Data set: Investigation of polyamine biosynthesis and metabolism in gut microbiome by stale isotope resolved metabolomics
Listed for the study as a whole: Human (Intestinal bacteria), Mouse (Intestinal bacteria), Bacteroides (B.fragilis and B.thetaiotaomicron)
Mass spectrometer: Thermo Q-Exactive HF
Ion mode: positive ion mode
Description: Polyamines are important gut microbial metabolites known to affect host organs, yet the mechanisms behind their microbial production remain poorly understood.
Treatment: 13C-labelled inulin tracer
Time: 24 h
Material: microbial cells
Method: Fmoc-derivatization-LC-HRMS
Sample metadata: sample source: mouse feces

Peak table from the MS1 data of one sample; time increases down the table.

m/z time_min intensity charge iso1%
204.0629 1.06 5.9e5 - -
585.0396 1.06 5.3e5 1 24
152.0316 1.07 1.4e6 1 8
123.0441 1.07 1.1e6 - -
152.0565 1.07 7.2e5 - -
233.1492 1.07 6.8e5 - -
448.0309 1.07 5.6e5 - -
136.0214 1.08 2.1e6 - -
165.0544 1.08 1.8e6 - -
84.0449 1.08 1.3e6 - -
136.0755 1.08 2.0e6 1 8
311.0221 1.08 1.9e6 1 11
227.0239 1.08 9.5e5 - -
199.0292 1.08 6.0e5 - -
147.0438 1.08 5.5e5 - -
276.1427 1.08 5.2e5 - -
227.9824 1.08 5.2e5 - -
226.0198 1.09 2.5e6 - -
183.0762 1.09 1.2e6 1 11
204.0081 1.09 9.1e5 - -
150.9881 1.09 5.5e5 - -
199.1803 1.09 5.1e5 - -
261.1441 1.10 3.4e6 1 13
223.0686 1.10 1.9e6 1 9
195.0060 1.10 1.8e6 1 10
168.0145 1.10 1.1e6 - -
212.0526 1.10 9.7e5 1 18
214.0594 1.10 7.8e5 - -
229.1179 1.10 7.0e5 - -
175.1075 1.10 6.6e5 - -
247.1283 1.10 6.1e5 - -
332.0145 1.10 6.0e5 - -
136.0214 1.10 2.1e6 - -
253.1291 1.10 1.5e6 1 13
219.1336 1.10 1.3e6 1 12
366.2130 1.10 8.2e5 - -
186.1850 1.10 8.2e5 1 16
310.0327 1.10 6.2e5 1 18
116.0707 1.10 5.6e5 - -
183.6103 1.11 2.5e6 2 22
129.1274 1.11 1.0e6 - -
234.1332 1.11 7.8e5 - -
246.2060 1.11 5.2e5 - -
185.0919 1.11 3.0e6 1 9
133.0316 1.11 2.1e6 1 11
151.0421 1.11 1.6e6 1 8
212.1026 1.11 9.7e5 - -
201.0867 1.12 2.4e6 - -
203.1388 1.12 2.2e6 1 10
195.0763 1.12 7.0e5 - -
137.0596 1.12 6.6e5 - -
207.0737 1.12 6.0e5 - -
81.0704 1.12 2.5e6 - -
215.1387 1.12 1.7e6 - -
273.1317 1.12 1.3e6 1 14
256.1763 1.12 5.1e5 - -
189.1231 1.13 2.8e6 1 9
234.0845 1.13 2.2e6 1 10
173.0782 1.13 2.1e6 - -
296.0986 1.13 1.7e6 1 14
130.1548 1.13 6.7e5 - -
87.0445 1.14 2.0e6 - -
199.1075 1.14 1.6e6 - -
135.1167 1.14 1.5e6 - -
122.0965 1.14 6.5e5 - -
221.0894 1.14 5.7e5 - -
148.0602 1.14 3.2e6 1 6
155.0813 1.15 3.6e6 - -
173.0783 1.15 2.4e6 1 9
88.1125 1.15 9.4e5 - -
224.1278 1.15 7.5e5 - -
114.0915 1.15 2.3e6 - -
251.0692 1.15 1.5e6 1 9
136.0214 1.16 2.2e6 - -
86.0605 1.17 2.7e6 1 5
217.1544 1.17 1.9e6 1 11
267.0770 1.17 1.5e6 1 10
250.1281 1.17 1.5e6 - -
162.9976 1.17 1.4e6 - -
189.1119 1.18 1.3e6 1 11
243.1826 1.18 1.2e6 2 30
277.1267 1.18 9.0e5 - -
207.0077 1.18 5.5e5 - -
81.0704 1.18 2.2e6 - -
91.0394 1.18 2.1e6 - -
171.1014 1.18 8.4e5 1 14
153.0908 1.19 5.6e5 - -
101.0236 1.20 2.8e6 - -
213.0867 1.20 8.3e5 - -
225.0425 1.20 7.3e5 - -
81.0704 1.20 2.3e6 - -
302.1958 1.20 6.1e5 - -
114.0915 1.21 2.4e6 - -
113.9638 1.22 5.5e5 - -
81.0704 1.23 2.3e6 - -
80.0501 1.23 1.4e6 - -
224.0624 1.23 1.0e6 - -
97.1015 1.23 7.1e5 - -
169.0582 1.23 3.5e6 1 6
100.0396 1.23 2.5e6 - -
